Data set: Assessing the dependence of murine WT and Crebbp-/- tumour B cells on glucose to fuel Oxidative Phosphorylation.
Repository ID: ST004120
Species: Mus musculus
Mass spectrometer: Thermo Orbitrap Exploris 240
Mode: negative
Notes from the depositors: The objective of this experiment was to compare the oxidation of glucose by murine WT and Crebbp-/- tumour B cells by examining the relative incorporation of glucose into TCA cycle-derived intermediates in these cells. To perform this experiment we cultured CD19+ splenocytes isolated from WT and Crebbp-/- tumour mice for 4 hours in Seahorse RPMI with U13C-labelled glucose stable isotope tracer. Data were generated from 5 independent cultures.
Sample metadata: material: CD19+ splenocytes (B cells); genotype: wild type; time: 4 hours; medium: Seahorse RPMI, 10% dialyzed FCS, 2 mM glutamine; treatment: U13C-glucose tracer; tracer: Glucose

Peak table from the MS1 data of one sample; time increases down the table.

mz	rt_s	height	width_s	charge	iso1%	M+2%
873.713	904	2.5e5	6	-	-	-
704.106	904	1.6e5	18	-	-	-
332.901	904	9.6e4	17	-	-	-
73.726	904	6.6e4	12	-	-	-
767.413	905	5.5e5	20	-	-	-
825.227	905	2.7e5	16	-	-	-
440.885	905	2.3e5	6	-	-	-
761.254	905	1.5e5	17	-	-	-
473.859	905	1.4e5	14	-	-	-
710.118	905	1.2e5	8	-	-	-
684.108	905	1.1e5	5	-	-	-
676.112	905	1.1e5	4	-	-	-
438.865	905	9.7e4	9	-	-	-
228.924	906	6.8e5	6	-	-	-
732.091	906	5.5e5	21	-	-	-
270.942	906	5.5e5	14	-	-	-
162.956	906	4.5e5	8	-	-	-
760.095	906	3.2e5	6	-	-	-
817.398	906	2.9e5	9	-	-	-
803.071	906	2.0e5	9	-	-	-
286.891	906	2.0e5	11	-	-	-
296.919	906	1.8e5	10	-	-	-
420.864	906	1.8e5	11	-	-	-
100.217	906	1.4e5	5	-	-	-
93.001	906	1.4e5	480	-	-	-
277.925	906	1.2e5	11	-	-	-
705.770	906	1.0e5	8	-	-	-
702.791	906	9.0e4	8	-	-	-
182.923	906	7.1e4	9	-	-	-
313.918	907	6.5e5	13	-	-	-
707.770	907	4.5e5	15	-	-	-
873.377	907	3.9e5	20	-	-	-
123.971	907	3.6e5	17	-	-	-
356.904	907	3.4e5	11	-	-	-
389.877	907	3.2e5	11	-	-	-
674.797	907	3.1e5	10	-	-	-
294.892	907	2.9e5	5	-	-	-
185.971	907	2.8e5	16	-	-	-
655.289	907	2.5e5	9	-	-	-
774.749	907	1.9e5	19	-	-	-
732.427	907	1.8e5	8	3	68	-
689.452	907	1.7e5	10	-	-	-
838.391	907	1.5e5	21	3	99	-
165.973	907	1.2e5	12	-	-	-
220.965	907	7.6e4	10	-	-	-
601.806	908	7.0e5	11	1	27	-
310.935	908	5.8e5	12	-	-	-
860.047	908	5.1e5	16	-	-	-
719.263	908	4.3e5	19	2	117	-
633.294	908	3.9e5	9	2	81	-
256.927	908	2.9e5	12	-	-	-
580.312	908	2.8e5	9	2	77	-
866.717	908	2.4e5	20	-	-	-
122.965	908	2.4e5	11	-	-	-
71.011	908	2.3e5	13	-	-	-
180.926	908	2.2e5	12	-	-	-
100.217	908	2.1e5	5	-	-	-
164.978	908	2.1e5	15	-	-	-
811.761	908	2.1e5	15	-	-	-
719.095	908	2.1e5	17	-	-	-
833.744	908	1.9e5	10	-	-	-
186.972	908	1.9e5	15	-	-	-
788.089	908	1.9e5	19	-	-	-
694.806	908	1.9e5	10	-	-	-
725.107	908	1.8e5	13	-	-	-
79.863	908	1.8e5	13	-	-	-
226.931	908	1.8e5	10	-	-	-
652.815	908	1.6e5	11	-	-	-
352.862	908	1.5e5	14	-	-	-
399.884	908	1.5e5	11	-	-	-
352.945	908	1.3e5	12	-	-	-
522.863	908	1.3e5	11	-	-	-
205.966	908	1.2e5	9	-	-	-
886.726	908	1.2e5	11	-	-	-
478.857	908	1.1e5	13	-	-	-
408.884	908	9.8e4	16	-	-	-
171.960	908	8.7e4	14	-	-	-
468.855	908	8.7e4	11	-	-	-
740.092	908	8.0e4	6	-	-	-
844.720	909	6.5e5	21	-	-	-
613.298	909	5.9e5	10	-	-	-
442.865	909	5.0e5	11	-	-	-
758.753	909	4.7e5	11	-	-	-
376.907	909	4.3e5	12	-	-	-
813.734	909	4.1e5	10	-	-	-
416.899	909	4.0e5	8	-	-	-
724.773	909	3.7e5	11	-	-	-
314.919	909	3.6e5	9	-	-	-
772.245	909	3.4e5	8	2	70	-
124.002	909	3.2e5	14	-	-	-
154.994	909	2.7e5	16	-	-	-
124.972	909	2.7e5	16	-	-	-
482.871	909	2.7e5	10	-	-	-
727.779	909	2.4e5	15	-	-	-
663.806	909	2.3e5	9	-	-	-
115.001	909	2.3e5	18	-	-	-
303.909	909	2.2e5	6	-	-	-
738.111	909	2.2e5	9	-	-	-
362.891	909	2.1e5	12	-	-	-
730.785	909	2.1e5	5	-	-	-
